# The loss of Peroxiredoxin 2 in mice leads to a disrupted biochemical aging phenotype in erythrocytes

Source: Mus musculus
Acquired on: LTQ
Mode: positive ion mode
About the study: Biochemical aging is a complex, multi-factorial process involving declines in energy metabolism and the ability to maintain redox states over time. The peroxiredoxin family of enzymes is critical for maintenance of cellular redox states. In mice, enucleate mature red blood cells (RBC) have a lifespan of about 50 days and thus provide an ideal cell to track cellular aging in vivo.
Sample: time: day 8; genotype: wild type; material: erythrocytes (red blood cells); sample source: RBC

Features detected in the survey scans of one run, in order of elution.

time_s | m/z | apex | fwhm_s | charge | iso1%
294 | 303.2 | 1.5e4 | 6 | - | -
294 | 533.5 | 7.8e3 | 4 | - | -
294 | 156.1 | 7.7e3 | 5 | - | -
294 | 343.2 | 4.6e4 | 2 | - | -
294 | 409.2 | 3.3e4 | 2 | - | -
294 | 365.3 | 9.0e3 | 6 | - | -
294 | 488.3 | 8.2e3 | 4 | - | -
295 | 226.2 | 3.5e4 | 3 | - | -
295 | 477.8 | 1.4e4 | 3 | - | -
295 | 490.3 | 9.4e3 | 6 | - | -
295 | 125.1 | 6.9e3 | 11 | - | -
295 | 218.0 | 7.0e4 | 3 | - | -
295 | 632.3 | 2.0e4 | 3 | - | -
295 | 371.2 | 1.7e4 | 2 | - | -
295 | 661.6 | 1.0e4 | 2 | - | -
295 | 116.2 | 1.0e4 | 14 | - | -
295 | 687.0 | 8.7e3 | 3 | - | -
295 | 713.7 | 7.5e3 | 3 | - | -
296 | 304.3 | 6.6e4 | 2 | - | -
296 | 676.4 | 3.2e4 | 3 | - | -
296 | 261.4 | 2.9e4 | 3 | - | -
296 | 646.4 | 2.5e4 | 3 | - | -
296 | 681.1 | 2.5e4 | 4 | - | -
296 | 526.3 | 1.5e4 | 2 | - | -
296 | 138.2 | 9.2e3 | 9 | - | -
296 | 666.3 | 8.9e3 | 4 | - | -
296 | 781.9 | 8.3e3 | 3 | - | -
296 | 593.2 | 6.9e3 | 3 | - | -
296 | 498.2 | 6.5e4 | 3 | 1 | 27
296 | 267.2 | 4.3e4 | 2 | - | -
296 | 503.4 | 4.3e4 | 3 | 1 | 29
296 | 656.6 | 2.0e4 | 3 | - | -
296 | 481.1 | 9.8e3 | 8 | - | -
296 | 154.2 | 9.0e3 | 10 | - | -
296 | 730.3 | 8.1e3 | 3 | - | -
296 | 547.4 | 6.2e4 | 2 | 1 | 38
296 | 586.2 | 4.9e4 | 3 | - | -
296 | 332.1 | 4.8e4 | 2 | - | -
296 | 591.4 | 3.7e4 | 3 | - | -
296 | 352.4 | 1.5e4 | 3 | - | -
296 | 266.2 | 1.5e4 | 5 | - | -
296 | 651.2 | 1.5e4 | 4 | - | -
296 | 679.5 | 1.2e4 | 6 | - | -
296 | 380.3 | 1.2e4 | 6 | - | -
296 | 670.2 | 8.2e3 | 5 | - | -
296 | 565.8 | 6.8e3 | 5 | - | -
297 | 399.3 | 5.2e4 | 3 | - | -
297 | 404.0 | 5.0e4 | 2 | - | -
297 | 402.2 | 3.5e4 | 3 | - | -
297 | 357.1 | 3.2e4 | 2 | - | -
297 | 635.4 | 2.7e4 | 2 | - | -
297 | 386.2 | 2.4e4 | 3 | - | -
297 | 630.1 | 2.4e4 | 3 | - | -
297 | 408.3 | 2.3e4 | 3 | - | -
297 | 406.2 | 1.2e4 | 8 | - | -
297 | 432.3 | 1.0e4 | 6 | - | -
297 | 593.4 | 8.7e3 | 3 | - | -
297 | 444.1 | 1.8e4 | 2 | - | -
297 | 473.4 | 1.8e4 | 3 | - | -
297 | 835.4 | 1.3e4 | 3 | - | -
297 | 948.1 | 1.2e4 | 4 | 1 | 53
297 | 545.3 | 1.0e4 | 6 | - | -
297 | 540.4 | 9.0e3 | 6 | - | -
297 | 794.3 | 8.4e3 | 3 | - | -
298 | 352.2 | 4.9e4 | 3 | - | -
298 | 389.1 | 3.8e4 | 2 | - | -
298 | 388.1 | 3.3e4 | 2 | - | -
298 | 390.2 | 3.1e4 | 2 | - | -
298 | 518.1 | 1.8e4 | 2 | 1 | 52
298 | 452.4 | 1.7e4 | 5 | - | -
298 | 437.0 | 9.2e3 | 5 | - | -
298 | 462.3 | 8.8e3 | 6 | - | -
298 | 486.3 | 7.8e3 | 4 | - | -
298 | 745.5 | 7.4e3 | 4 | - | -
298 | 496.0 | 7.1e3 | 3 | - | -
298 | 723.5 | 7.0e3 | 4 | - | -
298 | 345.0 | 6.7e4 | 2 | - | -
298 | 351.2 | 3.2e4 | 3 | - | -
298 | 453.4 | 2.4e4 | 10 | - | -
298 | 436.1 | 1.5e4 | 6 | - | -
298 | 113.2 | 1.4e4 | 8 | - | -
298 | 767.0 | 8.1e3 | 3 | - | -
298 | 564.2 | 7.8e3 | 6 | - | -
299 | 475.4 | 1.2e4 | 3 | - | -
299 | 447.6 | 1.0e4 | 3 | - | -
299 | 366.3 | 9.5e3 | 9 | - | -
299 | 706.4 | 9.1e3 | 7 | - | -
299 | 129.1 | 4.8e4 | 96 | - | -
299 | 165.0 | 4.0e4 | 59 | - | -
299 | 410.6 | 3.9e4 | 3 | - | -
299 | 576.2 | 3.1e4 | 3 | 1 | 51
299 | 505.4 | 2.6e4 | 3 | 1 | 40
299 | 303.4 | 2.0e4 | 4 | - | -
299 | 220.1 | 1.8e4 | 14 | - | -
299 | 507.3 | 1.4e4 | 3 | - | -
299 | 434.5 | 1.4e4 | 3 | - | -
299 | 688.6 | 8.3e3 | 4 | - | -
300 | 523.0 | 2.4e4 | 2 | - | -
300 | 524.0 | 2.3e4 | 2 | - | -
300 | 521.9 | 2.2e4 | 2 | - | -
